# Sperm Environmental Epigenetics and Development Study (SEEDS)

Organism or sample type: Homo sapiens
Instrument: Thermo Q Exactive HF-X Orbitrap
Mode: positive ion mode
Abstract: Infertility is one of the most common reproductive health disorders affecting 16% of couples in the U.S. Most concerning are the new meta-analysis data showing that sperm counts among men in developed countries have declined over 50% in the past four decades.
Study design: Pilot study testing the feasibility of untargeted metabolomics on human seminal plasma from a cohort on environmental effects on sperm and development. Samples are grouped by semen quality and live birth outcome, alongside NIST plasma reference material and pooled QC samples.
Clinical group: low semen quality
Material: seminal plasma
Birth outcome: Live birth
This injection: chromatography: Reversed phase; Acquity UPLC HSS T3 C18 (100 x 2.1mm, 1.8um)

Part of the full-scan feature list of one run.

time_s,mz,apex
732,191.143,2.9e6
732,235.169,2.9e6
732,140.068,2.3e6
732,153.070,2.1e6
732,323.222,1.7e6
732,193.122,1.7e6
732,231.138,1.6e6
732,177.127,1.5e6
732,123.117,1.5e6
732,448.155,1.5e6
732,97.065,1.3e6
732,195.138,1.1e6
733,570.307,2.4e6
735,427.267,4.3e6
735,209.154,2.5e6
736,163.977,1.9e7
736,196.003,1.9e7
736,151.005,1.7e7
736,120.979,1.6e7
736,182.024,1.2e7
736,163.988,9.3e6
736,181.038,8.3e6
736,84.960,6.8e6
736,122.975,6.1e6
736,199.011,6.1e6
736,129.030,5.6e6
736,134.997,5.4e6
736,121.987,5.2e6
736,133.035,5.1e6
736,149.998,4.4e6
736,127.035,4.4e6
736,504.272,4.1e6
736,201.043,3.6e6
736,263.056,3.0e6
736,245.985,1.0e6
736,162.991,1.0e6
736,233.070,9.3e5
736,156.956,9.3e5
736,174.029,9.2e5
737,255.157,8.9e6
737,171.138,1.1e6
737,88.991,8.4e5
739,273.185,2.1e7
739,333.206,2.0e7
739,351.216,6.5e6
739,245.190,5.4e6
739,177.091,3.9e6
739,287.201,2.2e6
739,395.152,1.5e6
739,850.511,1.3e6
740,290.269,1.8e7
740,369.206,1.1e7
740,341.211,5.0e6
740,297.185,4.5e6
740,351.195,3.1e6
740,461.185,3.1e6
740,323.200,2.6e6
740,467.202,2.3e6
740,303.159,2.3e6
740,493.211,1.9e6
740,400.277,1.8e6
740,407.243,9.4e5
740,194.980,9.2e5
740,425.253,9.1e5
742,335.221,2.2e7
742,98.984,1.7e7
742,352.984,9.5e6
743,327.008,1.4e7
743,329.005,1.4e7
743,353.232,9.0e6
743,331.002,4.5e6
743,474.322,3.0e6
743,251.000,2.4e6
744,289.216,1.8e7
744,203.143,1.5e7
744,91.054,1.4e7
744,393.195,1.4e7
744,372.274,1.3e7
744,315.195,1.2e7
744,425.221,1.2e7
744,131.086,1.1e7
744,263.200,1.1e7
744,399.212,1.0e7
744,187.112,1.0e7
744,163.112,9.0e6
744,191.107,8.7e6
744,105.070,8.6e6
744,117.070,8.6e6
744,247.206,7.4e6
744,145.101,7.2e6
744,129.070,6.9e6
744,217.122,6.7e6
744,293.211,6.5e6
744,173.133,6.5e6
744,171.117,6.5e6
744,185.133,6.4e6
744,205.122,6.1e6
744,259.206,5.9e6
744,193.122,5.6e6
744,199.112,5.4e6
744,119.086,5.4e6
744,177.127,5.2e6
744,159.117,5.1e6
744,422.175,5.0e6
744,189.127,5.0e6
744,219.138,4.9e6
744,203.107,4.7e6
744,147.117,4.6e6
744,157.101,4.5e6
744,229.195,4.5e6
744,185.096,4.3e6
744,128.062,4.3e6
744,94.041,4.2e6
744,115.054,4.1e6
744,143.086,4.1e6
744,175.112,4.0e6
744,95.086,3.8e6
744,109.065,3.7e6
744,359.220,3.6e6
744,241.195,3.6e6
744,439.200,3.5e6
744,201.127,3.4e6
744,121.065,3.4e6
744,93.070,3.4e6
744,175.148,3.3e6
744,149.133,3.3e6
744,191.143,3.3e6
744,107.049,3.3e6
744,147.081,3.2e6
744,173.096,3.2e6
744,221.154,3.2e6
744,133.101,3.2e6
744,121.101,3.1e6
744,207.138,3.0e6
744,109.101,2.9e6
744,443.194,2.9e6
744,133.065,2.9e6
744,107.086,2.8e6
744,331.227,2.8e6
744,81.070,2.7e6
744,213.127,2.6e6
744,347.222,2.6e6
744,183.117,2.6e6
744,135.117,2.6e6
744,409.167,2.5e6
744,235.169,2.5e6
744,235.133,2.4e6
744,223.133,2.4e6
744,279.232,2.4e6
744,163.148,2.3e6
744,141.070,2.3e6
744,381.202,2.3e6
744,161.096,2.2e6
744,169.101,2.1e6
744,149.096,2.1e6
744,140.068,2.1e6
744,233.154,2.1e6
744,195.138,2.0e6
744,393.157,1.9e6
744,135.081,1.7e6
744,165.127,1.7e6
744,189.164,1.7e6
744,231.211,1.5e6
744,179.107,9.7e5
744,137.133,9.5e5
744,411.205,9.1e5
745,355.188,2.2e7
745,94.306,9.1e6
745,427.209,6.1e6
745,249.221,2.5e6
745,201.164,1.6e6
745,111.081,8.7e5
747,263.125,5.5e6
747,390.264,3.8e6
747,181.122,3.5e6
747,391.272,1.4e6
747,456.303,1.1e6
747,381.259,8.6e5
749,295.227,9.5e6
749,259.206,8.1e6
749,285.221,7.2e6
749,249.110,7.1e6
749,205.159,7.0e6
749,161.133,5.6e6
749,401.228,5.2e6
749,187.148,4.8e6
749,335.258,4.3e6
749,320.143,1.9e6
749,500.301,1.7e6
749,230.248,1.2e6
749,784.500,1.2e6
750,405.227,1.4e7
750,427.209,1.3e7
750,369.206,3.3e6
750,299.183,3.1e6
751,416.280,6.1e6
751,413.272,6.0e6
751,399.269,4.0e6
751,383.219,2.8e6
751,404.267,2.2e6
